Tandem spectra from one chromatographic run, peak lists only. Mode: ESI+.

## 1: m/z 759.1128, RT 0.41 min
121.0647|0.37
138.0908|0.16
622.0287|1.00
623.0339|0.17

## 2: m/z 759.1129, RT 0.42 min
121.0645|0.33
138.0907|0.12
622.0291|1.00
623.0320|0.16

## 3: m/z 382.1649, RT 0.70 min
84.9591|0.07
138.0211|0.06
156.0343|0.12
174.0438|0.05
184.0283|1.00
185.0285|0.08
202.0384|0.98
203.0428|0.09
220.0486|0.30
283.0965|0.17

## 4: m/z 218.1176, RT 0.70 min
100.0766|0.23
103.0544|0.05
119.0519|0.09
122.0573|1.00
128.0549|0.21
130.0632|0.06
132.0425|0.08
137.0598|0.94
138.0220|0.26
141.9917|0.06
146.0651|0.24
153.9936|0.11
156.0124|0.09
156.0336|0.44
157.0795|0.05
158.0605|0.09
172.0056|0.15
173.0101|0.06
174.0447|0.28
185.9844|0.13
192.0549|0.08
206.0596|0.05

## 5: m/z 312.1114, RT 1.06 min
150.0770|1.00
151.0803|0.06
198.1238|0.05
210.9743|0.12
228.9831|0.06
246.9913|0.05
265.0064|0.18

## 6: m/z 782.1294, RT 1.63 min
144.0806|1.00
145.0844|0.11
161.1076|0.21
622.0296|0.19

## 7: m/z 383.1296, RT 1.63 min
159.0902|0.07
221.0128|0.43
222.0163|0.05
223.0286|1.00
225.0269|0.37
239.0235|0.09
241.0320|0.22
243.0395|0.07
331.2099|0.05

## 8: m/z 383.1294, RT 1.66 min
144.0790|0.05
159.0912|0.11
221.0138|0.55
222.0168|0.07
223.0275|1.00
224.0312|0.11
225.0276|0.46
239.0211|0.14
241.0379|0.19
242.0387|0.05
243.0354|0.08
331.2154|0.05

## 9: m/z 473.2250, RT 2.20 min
116.0730|0.10
138.0551|0.05
195.0345|0.07
195.0766|0.86
196.0783|0.10
213.0880|0.05
223.0708|1.00
224.0732|0.25
231.1352|0.06
232.1458|0.08
294.1432|0.12
322.1416|0.12

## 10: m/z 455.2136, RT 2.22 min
116.0686|0.07
151.0853|0.05
161.0687|0.05
195.0768|1.00
196.0769|0.04
223.0715|0.99
224.0743|0.18
232.1427|0.04
294.1450|0.06
322.1451|0.04

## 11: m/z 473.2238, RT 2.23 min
70.0646|0.07
116.0695|0.23
166.0476|0.05
195.0773|0.46
196.0799|0.14
223.0708|1.00
224.0655|0.05
232.1459|0.06
294.1434|0.12
322.1324|0.06

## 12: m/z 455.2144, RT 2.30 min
116.0713|0.14
166.0488|0.07
195.0767|0.85
196.0809|0.11
223.0712|1.00
224.0748|0.12
294.1434|0.09
322.1401|0.09

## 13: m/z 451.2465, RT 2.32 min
116.0700|0.13
122.0581|0.05
195.0763|0.54
223.0705|1.00
224.0753|0.05
294.1450|0.04

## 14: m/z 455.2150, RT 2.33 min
116.0707|0.11
122.0609|0.05
195.0765|0.94
196.0789|0.09
223.0714|1.00
224.0734|0.13
232.1454|0.06
294.1467|0.11
322.1362|0.05

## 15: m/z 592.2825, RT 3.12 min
120.0796|0.46
126.0544|0.08
129.1022|0.07
136.0747|1.00
137.0791|0.06
147.1131|0.07
171.0753|0.12
189.0856|0.14
199.0712|0.11
215.1054|0.09
217.0791|0.14
219.1487|0.08
223.1075|0.14
244.1648|0.44
245.1670|0.06
283.1420|0.09
311.1369|0.07
315.1292|0.06
355.1961|0.11
362.1321|0.10
362.1671|0.08
558.2886|0.14

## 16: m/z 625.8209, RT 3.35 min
186.0862|0.06
356.1445|0.05
393.9699|0.08
475.9951|0.05
477.9863|0.07
540.0042|0.13
541.0056|0.12
622.0274|0.58
623.0302|1.00
624.0309|0.16

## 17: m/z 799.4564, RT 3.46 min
136.0738|0.09
157.0959|0.11
173.0922|0.20
185.0891|0.11
189.0863|0.09
193.0972|0.10
296.1214|0.36
314.1349|0.54
315.1388|0.13
385.2118|0.26
413.2023|1.00
414.2028|0.19
484.2348|0.23
498.2748|0.15
526.2847|0.30
527.2847|0.12
579.3120|0.10
597.3229|0.54
615.3349|0.85
616.3346|0.22
710.4017|0.14
711.3995|0.11

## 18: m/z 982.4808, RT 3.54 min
173.0928|0.11
173.1286|0.31
201.1238|0.56
202.1270|0.11
272.1714|1.00
273.1755|0.15
314.2095|0.20
330.1632|0.14
373.2217|0.40
374.2242|0.11
429.2305|0.24
501.2802|0.23
502.2813|0.10
530.2773|0.17
616.3077|0.48
617.3127|0.15
729.3864|0.23
731.3495|0.12
770.4120|0.14
973.4695|0.12
973.9689|0.18
982.4790|0.65

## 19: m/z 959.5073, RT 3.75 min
216.0965|0.10
228.1350|0.06
229.1189|0.07
234.1234|0.07
246.1448|0.13
262.1185|0.08
295.1385|0.11
313.1508|0.14
333.1749|0.07
375.2031|0.09
412.2204|0.07
413.2069|0.04
430.2285|1.00
431.2326|0.23
543.3136|0.11
959.5045|0.07

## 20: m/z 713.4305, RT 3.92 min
86.0957|0.14
175.1180|0.09
185.1646|0.51
213.1596|1.00
214.1617|0.08
226.1177|0.10
227.1776|0.06
281.2184|0.04
312.2257|0.06
326.2450|0.49
327.2437|0.10
340.1592|0.05
397.3194|0.09
425.3152|0.08
487.2334|0.04
501.2765|0.21
501.7811|0.09
502.2821|0.05
515.3296|0.04
550.8179|0.07
586.3023|0.06
711.4199|0.05

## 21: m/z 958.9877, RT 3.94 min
101.0702|0.06
216.0981|0.11
228.1343|0.08
229.1183|0.10
234.1232|0.06
246.1443|0.14
262.1186|0.07
295.1387|0.14
313.1508|0.21
333.1754|0.09
375.2024|0.10
412.2212|0.06
413.2009|0.06
430.2287|1.00
431.2318|0.20
543.3112|0.08

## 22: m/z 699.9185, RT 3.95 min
86.0963|0.29
173.1287|0.12
175.1190|0.23
183.1148|0.34
187.1426|0.39
201.1244|0.28
202.0835|0.20
215.1373|0.18
228.1344|0.26
266.1497|0.33
284.1600|1.00
302.1696|0.30
397.2456|0.15
416.2158|0.14
439.2672|0.45
440.2702|0.19
456.2930|1.00
457.2956|0.19
569.3766|0.33
670.4255|0.64
671.4271|0.29
699.9199|0.12

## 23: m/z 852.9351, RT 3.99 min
86.0958|0.05
217.1176|0.38
218.1207|0.06
255.0653|0.17
262.1186|0.07
342.9690|0.05
344.9608|1.00
345.9633|0.18
346.9579|0.28
362.9731|0.07
364.9740|0.04
375.2041|0.04

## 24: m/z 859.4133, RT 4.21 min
147.0755|0.04
226.1183|0.05
229.0932|0.06
234.1085|0.05
323.1725|0.05
332.1606|0.04
343.1378|0.07
355.1635|0.07
442.1954|0.04
588.2616|0.13
685.3154|1.00
686.3207|0.33
687.3179|0.09
804.3350|0.04

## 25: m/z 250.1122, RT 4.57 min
98.9882|0.06
115.9592|0.08
116.0094|0.06
122.9923|0.05
134.0455|0.43
135.0467|0.07
165.0208|0.11
167.0259|0.11
182.0505|1.00
194.0493|0.06

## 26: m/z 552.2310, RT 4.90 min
154.9319|0.09
213.1638|0.07
393.2116|0.50
394.2157|0.14
395.2262|0.77
396.2331|0.23
411.2214|0.53
412.2215|0.16
413.2373|0.85
414.2421|0.24
429.2331|0.14
431.2480|0.44
432.2549|0.08
491.1786|0.09
493.1927|1.00
494.1981|0.24
509.1898|0.24
511.2011|0.60
512.2084|0.14
513.2025|0.12
527.2008|0.15
549.3398|0.10

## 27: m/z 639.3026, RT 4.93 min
209.1336|0.07
210.1321|0.06
286.1270|0.06
301.1546|0.73
302.1571|0.20
303.1361|0.25
328.1212|0.06
328.1439|0.07
329.1518|0.24
371.1678|0.08
385.1776|0.17
401.1711|0.15
411.1607|0.06
413.1719|0.24
414.1828|0.09
429.1660|1.00
430.1704|0.39
431.1837|0.79
432.1879|0.21
516.2356|0.62
517.2376|0.25
639.3046|0.39

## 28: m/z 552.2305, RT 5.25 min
161.1321|0.04
175.1473|0.08
201.1632|0.04
335.0468|0.04
395.2258|0.85
396.2297|0.19
397.2652|0.05
413.2356|0.85
414.2414|0.21
415.2422|0.06
431.2487|0.33
432.2510|0.11
449.2606|0.08
493.1938|1.00
494.1938|0.27
495.2004|0.12
511.2032|0.77
512.2076|0.33
513.2052|0.12
529.2134|0.34
530.2142|0.14
531.2084|0.05

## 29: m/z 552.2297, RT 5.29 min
357.2785|0.07
395.2262|0.77
396.2296|0.17
397.2678|0.06
413.2374|1.00
414.2403|0.21
415.2468|0.05
431.2481|0.33
432.2532|0.06
449.2565|0.06
493.1931|0.76
494.1949|0.18
495.2006|0.09
511.2029|1.00
512.2092|0.20
513.2102|0.10
529.2137|0.88
530.2153|0.22
531.2158|0.09
547.2277|0.17
548.2288|0.07

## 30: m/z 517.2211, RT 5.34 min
81.0712|0.05
121.1008|0.05
140.0698|0.04
142.9383|1.00
144.9345|0.05
397.2717|0.08
398.2761|0.07
419.2562|0.05
431.2541|0.04
467.2576|0.04
514.3589|0.18
515.3615|0.16
517.2264|0.07

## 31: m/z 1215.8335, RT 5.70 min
821.5242|0.11
822.5303|0.09
823.5405|1.00
824.5463|0.55
825.5463|0.17

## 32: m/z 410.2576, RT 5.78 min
133.0995|0.27
143.0843|0.26
145.1008|0.83
146.1046|0.33
175.1468|0.36
199.1495|0.29
215.1773|0.39
227.1788|0.36
229.1640|0.38
243.1792|0.33
259.1683|0.27
271.1164|0.30
309.2545|1.00
326.2546|0.37
327.2634|0.53
328.2809|0.32
337.2529|0.46
351.1411|0.34
355.2613|0.88
374.2789|0.25

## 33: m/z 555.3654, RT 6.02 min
388.9693|0.03
555.3661|1.00

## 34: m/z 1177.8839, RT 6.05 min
339.2687|0.06
357.2791|1.00
358.2824|0.28
375.2894|0.20
376.2931|0.06
785.5923|0.18
786.5958|0.10

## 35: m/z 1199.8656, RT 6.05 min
415.2823|1.00
416.2858|0.26
417.2887|0.04
433.2928|0.12
807.5744|0.19
808.5782|0.10

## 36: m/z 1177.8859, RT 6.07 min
339.2686|0.10
357.2795|1.00
358.2825|0.40
359.2858|0.05
375.2896|0.26
376.2930|0.07
785.5927|0.19
786.5963|0.11

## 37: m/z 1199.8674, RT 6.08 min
413.2666|0.15
414.2702|0.04
415.2823|1.00
416.2860|0.26
417.2892|0.04
433.2929|0.12
807.5748|0.17
808.5781|0.09

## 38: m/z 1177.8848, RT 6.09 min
339.2692|0.06
355.2633|0.04
357.2791|1.00
358.2825|0.27
373.2740|0.06
375.2893|0.15
785.5918|0.08
786.5970|0.04

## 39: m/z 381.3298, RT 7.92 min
81.0694|0.05
111.0374|0.13
127.0301|0.10
129.0485|0.47
145.0456|0.11
167.0690|0.05
363.3172|0.20
364.3188|0.07
365.3022|0.06
381.3293|1.00

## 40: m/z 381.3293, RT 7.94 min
111.0357|0.15
113.0167|0.13
127.0334|0.06
129.0476|0.43
131.0263|0.07
145.0417|0.27
293.1754|0.05
347.2894|0.06
363.3217|0.14
365.3036|0.07
381.3290|1.00

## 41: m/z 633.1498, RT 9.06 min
184.8876|0.01
209.0804|0.01
223.0629|0.04
225.0584|0.02
226.9559|0.01
227.0413|0.02
267.0005|0.01
268.9943|0.01
285.0096|0.03
286.0150|0.01
287.0127|0.02
299.0639|0.03
301.0540|0.02
343.0130|0.01
355.0688|0.04
356.0692|0.04
357.0699|0.06
361.0233|0.02
372.1045|0.01
373.1008|0.01
375.0797|0.01
633.1492|1.00

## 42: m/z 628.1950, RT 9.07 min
73.0464|0.07
223.0629|0.31
224.0647|0.13
225.0437|0.17
267.0002|0.17
281.0493|0.24
283.0446|0.08
285.0090|0.47
287.0059|0.12
297.0797|0.09
299.0628|0.37
300.0616|0.16
341.0206|0.08
355.0703|1.00
356.0710|0.41
357.0700|0.15
359.0321|0.22
360.0312|0.11
371.1039|0.10
429.0845|0.13
430.0870|0.10
625.3928|0.17

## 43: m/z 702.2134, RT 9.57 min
223.0652|0.32
224.0659|0.10
225.0457|0.20
226.9514|0.11
266.9960|0.13
281.0517|0.21
285.0135|0.25
286.0124|0.11
299.0591|0.24
300.0650|0.09
341.0189|0.28
342.0223|0.12
343.0130|0.12
355.0698|1.00
356.0712|0.45
357.0685|0.23
359.0319|0.39
360.0290|0.17
371.0984|0.16
372.1004|0.12
431.0830|0.10
445.1201|0.08

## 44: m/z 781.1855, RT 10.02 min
123.0424|0.02
149.0428|0.02
233.0248|0.02
237.1109|0.02
281.0533|0.03
295.1523|0.02
299.0594|0.03
302.8071|0.02
355.0708|0.02
356.0709|0.04
357.0645|0.02
361.0286|0.03
430.0950|0.02
431.0787|0.03
779.5104|0.03
781.1902|1.00

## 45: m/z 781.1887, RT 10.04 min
223.0669|0.02
224.0627|0.02
225.0463|0.02
225.0613|0.02
266.9974|0.02
281.0526|0.03
282.0513|0.02
285.0073|0.03
287.0053|0.02
299.0635|0.04
300.0611|0.02
301.0555|0.03
341.0240|0.02
355.0715|0.05
356.0725|0.05
357.0725|0.04
358.0665|0.03
359.0357|0.03
371.1009|0.02
373.1006|0.03
431.0901|0.03
781.1857|1.00

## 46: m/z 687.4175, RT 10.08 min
123.0385|0.05
195.0977|0.04
223.0924|0.03
323.1507|0.04
431.1899|0.03
481.2554|0.03
685.3584|0.07
685.4360|0.30
685.5624|0.05
687.4165|1.00

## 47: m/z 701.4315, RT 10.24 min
80.9473|0.05
123.0408|0.16
177.0879|0.06
197.0798|0.05
209.0778|0.05
225.0725|0.07
281.1356|0.06
325.1624|0.10
357.1534|0.05
359.2165|0.05
369.1911|0.06
453.2029|0.05
698.4844|0.16
699.0012|0.07
699.3350|0.06
699.4031|0.05
699.5883|0.07
701.4304|1.00

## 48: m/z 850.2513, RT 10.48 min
149.0449|0.10
223.0645|0.20
224.0658|0.08
225.0422|0.09
267.0035|0.08
281.0509|0.17
285.0083|0.20
297.0811|0.10
299.0624|0.34
341.0188|0.22
355.0695|1.00
356.0715|0.45
357.0675|0.25
359.0291|0.33
360.0329|0.10
361.0253|0.12
371.1024|0.38
372.1018|0.10
373.0964|0.07
429.0886|0.21
430.0884|0.15
445.1196|0.10

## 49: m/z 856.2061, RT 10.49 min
223.0596|0.05
224.0648|0.07
225.0592|0.06
281.0526|0.06
285.0111|0.05
287.0093|0.08
295.1570|0.05
299.0589|0.11
300.0598|0.06
341.0236|0.05
342.0211|0.07
343.0163|0.08
355.0688|0.20
356.0700|0.13
357.0681|0.25
358.0674|0.13
360.0395|0.05
361.0280|0.12
371.1019|0.10
373.0955|0.10
431.0923|0.05
856.2061|1.00

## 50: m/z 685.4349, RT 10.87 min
123.0397|0.11
179.0677|0.05
191.0280|0.04
193.0779|0.05
197.0829|0.04
209.0775|0.08
211.0933|0.05
237.1102|0.07
253.1023|0.05
255.1205|0.05
277.1479|0.04
281.1045|0.04
283.1140|0.05
295.1516|0.08
309.1342|0.04
343.1407|0.04
369.1853|0.03
683.3588|0.07
683.4313|0.08
683.5682|0.04
683.6252|0.04
685.4368|1.00

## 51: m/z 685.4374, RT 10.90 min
123.0404|0.11
137.0573|0.06
181.0885|0.08
198.0841|0.04
209.0795|0.09
237.1078|0.06
251.0868|0.04
251.1241|0.05
253.1028|0.07
301.1325|0.04
323.1528|0.05
335.1872|0.04
383.1913|0.06
627.5386|0.04
683.3360|0.08
683.3951|0.06
683.4242|0.07
683.4738|0.07
683.6220|0.10
685.4356|1.00

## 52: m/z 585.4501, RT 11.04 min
137.0562|0.03
179.0654|0.02
181.0834|0.02
191.0292|0.03
193.0798|0.02
197.0767|0.04
205.0441|0.02
209.0773|0.06
211.0912|0.02
223.0930|0.03
223.1298|0.02
237.1070|0.03
251.1254|0.03
281.1313|0.02
311.1427|0.03
323.1465|0.02
333.1656|0.02
529.3925|0.05
582.3727|0.06
583.2751|0.03
583.4872|0.02
585.4480|1.00

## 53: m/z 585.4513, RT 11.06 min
121.0632|0.07
123.0413|0.10
132.9861|0.06
151.0707|0.05
163.0714|0.04
177.0897|0.05
179.1044|0.04
181.0809|0.12
195.0984|0.06
197.0774|0.09
221.1190|0.04
226.9512|0.05
237.1106|0.04
251.1282|0.07
267.1204|0.04
295.1534|0.04
297.1313|0.06
529.3895|0.05
582.3663|0.20
582.8933|0.04
583.2774|0.05
585.4473|1.00

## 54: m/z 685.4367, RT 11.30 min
685.4365|1.00

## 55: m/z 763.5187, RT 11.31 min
101.0708|1.00
158.9666|0.05
216.9247|0.11
226.9507|0.17

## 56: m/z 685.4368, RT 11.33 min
685.4366|1.00

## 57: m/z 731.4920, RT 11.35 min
686.4387|0.30
687.4427|1.00
688.4476|0.21

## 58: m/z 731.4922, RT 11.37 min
158.9641|0.09
218.9211|0.05
226.9520|0.15
237.1145|0.08
686.4390|0.34
687.4432|1.00
688.4410|0.24
689.4554|0.05

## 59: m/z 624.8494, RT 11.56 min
90.9760|0.06
123.0415|0.06
158.9633|0.09
216.9220|0.10
218.9192|0.06
226.9529|0.20
540.0064|0.11
621.4230|0.04
622.0292|1.00
623.0341|0.14

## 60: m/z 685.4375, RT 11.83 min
90.9764|0.02
123.0404|0.02
132.9870|0.02
158.9630|0.02
181.0831|0.01
195.9743|0.02
216.9230|0.03
218.9185|0.03
226.9498|0.07
231.0558|0.01
267.1202|0.01
269.1369|0.01
295.1223|0.03
343.2311|0.02
425.2119|0.01
683.4348|0.03
683.5998|0.03
685.4343|1.00

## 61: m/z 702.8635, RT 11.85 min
90.9776|0.10
103.0126|0.05
121.0660|0.05
132.9881|0.05
158.9642|0.61
197.0803|0.12
209.0786|0.05
213.0097|0.04
226.9516|1.00
227.9566|0.05
237.1083|0.07
294.9371|0.11
362.9250|0.11
439.2351|0.04
699.6263|0.05
700.3586|0.05

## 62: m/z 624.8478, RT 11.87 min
90.9748|0.05
132.9876|0.07
158.9651|0.10
216.9221|0.13
226.9528|0.22
540.0076|0.15
621.4150|0.05
622.0284|1.00
623.0309|0.17

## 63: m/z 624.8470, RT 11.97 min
90.9761|0.06
158.9635|0.16
216.9220|0.19
226.9519|0.21
237.1103|0.04
294.9378|0.05
393.9726|0.06
477.9890|0.04
540.0035|0.13
558.0211|0.04
621.4219|0.05
622.0280|1.00
623.0343|0.12

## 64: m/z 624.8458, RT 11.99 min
90.9758|0.05
158.9635|0.12
216.9239|0.18
218.9161|0.04
226.9498|0.19
477.9927|0.05
540.0053|0.09
622.0285|1.00
623.0316|0.19

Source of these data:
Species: Acinonyx jubatus
Instrument: maXis
Sample: health: unhealthy; method: C18 positive ESI maXis; time: Day 20; material: feces
Dataset: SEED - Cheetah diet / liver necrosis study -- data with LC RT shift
